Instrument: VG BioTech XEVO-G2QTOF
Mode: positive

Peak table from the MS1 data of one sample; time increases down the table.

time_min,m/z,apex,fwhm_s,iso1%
4.87,504.276,3.2e2,1,-
4.87,135.116,6.2e2,2,-
4.88,169.977,4.3e2,8,-
4.88,128.952,3.2e2,1,-
4.88,128.949,3.5e2,1,-
4.89,497.185,5.4e2,1,-
4.89,608.291,4.9e2,1,-
4.90,460.221,7.8e2,1,-
4.90,590.278,3.8e2,1,-
4.91,810.341,3.1e2,1,-
4.91,158.001,3.1e2,1,-
4.92,128.950,4.5e2,1,-
4.92,441.298,5.6e2,2,46
4.93,110.020,5.5e2,3,-
4.94,327.228,4.5e2,1,-
4.94,345.243,3.6e2,1,-
4.95,186.954,4.1e2,1,-
4.95,169.978,3.7e2,1,-
4.96,792.322,3.5e2,1,-
4.96,812.332,4.2e2,1,-
4.96,812.368,3.6e2,1,-
4.96,576.285,3.1e2,1,-
4.97,309.220,3.2e2,1,-
4.97,792.339,4.3e2,1,52
4.97,123.079,3.4e2,1,-
4.97,576.296,7.9e2,1,24
4.97,378.658,5.5e2,1,44
4.97,130.967,2.9e2,1,-
4.97,125.095,4.2e2,2,-
4.97,459.300,3.8e2,2,-
4.97,425.276,3.1e2,1,-
4.97,794.341,3.0e2,1,-
4.98,378.662,5.4e2,3,-
4.98,130.964,3.4e2,1,-
4.98,626.291,4.7e2,3,-
4.98,608.285,4.0e2,3,-
4.99,423.288,7.3e2,2,-
4.99,205.070,3.5e2,1,-
4.99,576.299,5.6e2,1,-
4.99,459.311,3.5e2,4,-
4.99,309.221,3.3e2,1,-
4.99,442.299,3.5e2,1,-
4.99,753.333,7.5e2,1,-
4.99,405.275,4.1e2,3,33
4.99,420.181,3.9e2,2,-
4.99,607.279,6.1e2,1,-
4.99,551.238,3.4e2,1,-
4.99,607.287,3.1e2,1,-
5.00,327.231,7.7e2,2,32
5.00,365.141,6.9e2,1,19
5.00,553.242,3.2e2,1,-
5.00,437.266,3.2e2,2,-
5.00,130.966,4.6e2,2,-
5.00,536.229,3.8e2,1,-
5.01,810.373,5.4e2,1,-
5.01,754.328,4.1e2,2,67
5.01,625.309,3.8e2,1,-
5.01,576.301,3.7e2,0,-
5.01,439.188,3.6e2,1,-
5.01,327.225,3.2e2,2,-
5.01,186.955,3.1e2,3,-
5.01,535.242,7.4e2,1,-
5.01,754.340,5.9e2,2,-
5.01,606.282,5.3e2,0,-
5.02,365.138,4.0e2,1,-
5.02,625.284,4.5e2,1,-
5.02,423.284,4.0e2,1,-
5.03,535.233,5.0e2,1,-
5.03,811.339,3.8e2,1,-
5.03,171.148,3.5e2,1,-
5.03,169.979,3.2e2,1,-
5.04,675.365,4.1e2,1,-
5.04,676.348,3.8e2,1,-
5.04,756.444,4.1e2,3,52
5.04,676.331,3.0e2,1,-
5.05,665.316,4.1e2,2,-
5.05,110.018,3.9e2,2,-
5.05,207.670,3.7e2,1,-
5.05,756.458,4.6e2,2,43
5.06,794.348,3.2e2,1,-
5.06,665.301,3.6e2,2,-
5.06,432.347,3.6e2,1,-
5.06,737.321,3.2e2,2,-
5.07,590.271,4.4e2,2,-
5.07,535.225,3.0e2,1,-
5.07,551.231,5.9e2,3,32
5.07,675.328,4.8e2,1,40
5.08,647.285,3.0e2,2,-
5.08,533.228,6.0e2,1,-
5.09,128.949,4.2e2,4,-
5.09,533.229,6.1e2,1,-
5.09,567.235,3.8e2,2,-
5.10,567.224,6.8e2,2,40
5.11,533.218,4.8e2,1,-
5.11,254.151,3.4e2,1,-
5.12,254.154,6.5e2,1,-
5.12,186.955,4.0e2,2,-
5.13,237.127,5.5e2,2,-
5.14,254.153,5.8e2,2,-
5.15,128.950,4.9e2,1,-
5.16,365.142,3.1e2,1,-
5.16,130.965,4.3e2,5,-
5.18,590.267,7.7e2,1,-
5.18,158.003,3.4e2,2,-
5.18,572.262,7.4e2,1,44
5.18,314.141,2.9e2,1,-
5.18,186.958,3.1e2,2,-
5.19,449.337,3.1e2,1,-
5.19,572.271,7.2e2,3,31
5.19,449.327,7.6e2,3,31
5.20,611.377,5.6e2,3,52
5.20,325.112,4.1e2,2,-
5.20,186.957,3.1e2,2,-
5.23,322.599,4.1e2,2,-
5.23,776.324,3.5e2,2,-
5.23,776.360,4.1e2,2,-
5.23,593.294,3.6e2,1,-
5.23,278.135,3.0e2,2,-
5.24,424.215,5.6e2,2,-
5.24,265.155,4.8e2,1,-
5.24,609.803,4.2e2,1,-
5.24,420.186,3.0e2,3,-
5.24,277.633,6.6e2,3,-
5.24,286.640,4.4e2,1,36
5.24,420.178,3.2e2,1,-
5.24,112.018,5.7e2,4,-
5.24,1216.591,7.1e2,1,-
5.24,585.238,6.8e2,2,-
5.24,295.641,5.0e2,1,-
5.24,302.173,3.3e2,1,-
5.24,584.366,3.3e2,1,-
5.25,593.283,6.3e2,4,-
5.25,128.950,4.0e2,4,-
5.25,323.613,3.6e2,1,-
5.25,169.971,3.4e2,1,-
5.25,170.091,7.4e2,1,-
5.25,1216.542,4.8e2,1,-
5.25,611.286,7.2e2,1,-
5.25,776.335,6.0e2,2,-
5.25,169.976,4.5e2,4,-
5.26,1215.575,3.6e2,1,-
5.26,277.627,5.7e2,1,-
5.26,265.157,3.3e2,1,-
5.26,283.166,7.9e2,1,-
5.27,797.369,4.9e2,1,-
5.27,379.665,3.5e2,1,-
5.27,348.668,4.2e2,2,56
5.27,295.634,4.6e2,1,-
5.27,130.967,4.2e2,4,-
5.27,265.161,3.7e2,1,-
5.28,777.363,5.7e2,1,-
5.28,379.671,6.4e2,1,-
5.28,388.674,3.3e2,1,-
5.28,407.253,3.2e2,1,34
5.28,361.659,3.2e2,2,68
5.29,295.629,6.4e2,1,-
5.29,371.661,4.4e2,1,-
5.29,416.653,3.6e2,1,-
5.29,371.668,3.8e2,3,-
5.29,415.636,3.1e2,2,55
5.30,797.391,3.2e2,1,-
5.30,186.956,3.5e2,2,-
5.30,797.368,5.2e2,1,-
5.30,591.266,4.9e2,1,-
5.30,777.356,6.1e2,1,-
5.30,325.113,3.1e2,1,-
5.31,361.656,3.8e2,1,-
5.32,609.269,6.6e2,1,-
5.32,797.348,6.5e2,1,-
5.32,128.951,4.2e2,1,-
5.32,777.348,3.4e2,1,-
5.32,110.019,5.4e2,3,-
5.32,568.220,4.8e2,1,-
5.32,776.356,3.8e2,1,-
5.33,485.252,6.2e2,1,-
5.33,548.319,3.3e2,2,-
5.33,185.080,3.3e2,2,-
5.33,776.330,4.1e2,1,-
5.33,265.156,4.1e2,1,-
5.33,381.136,4.9e2,1,-
5.33,549.222,4.1e2,1,-
5.34,549.202,4.9e2,1,-
5.34,520.287,3.4e2,3,-
5.34,608.274,7.8e2,1,49
5.34,186.957,3.8e2,3,-
5.35,415.322,4.1e2,2,-
5.35,568.221,3.9e2,1,-
5.35,123.081,6.2e2,2,-
5.35,415.316,4.3e2,2,-
5.35,451.239,4.1e2,1,-
5.35,123.076,3.5e2,1,-
5.35,796.370,3.0e2,1,-
5.35,451.249,5.6e2,3,-
5.35,549.218,4.4e2,1,-
5.35,552.250,3.2e2,1,-
5.36,565.212,5.9e2,3,-
5.36,740.331,4.0e2,2,-
5.36,568.234,3.6e2,1,-
5.36,265.161,3.0e2,2,-
5.36,795.350,5.4e2,1,-
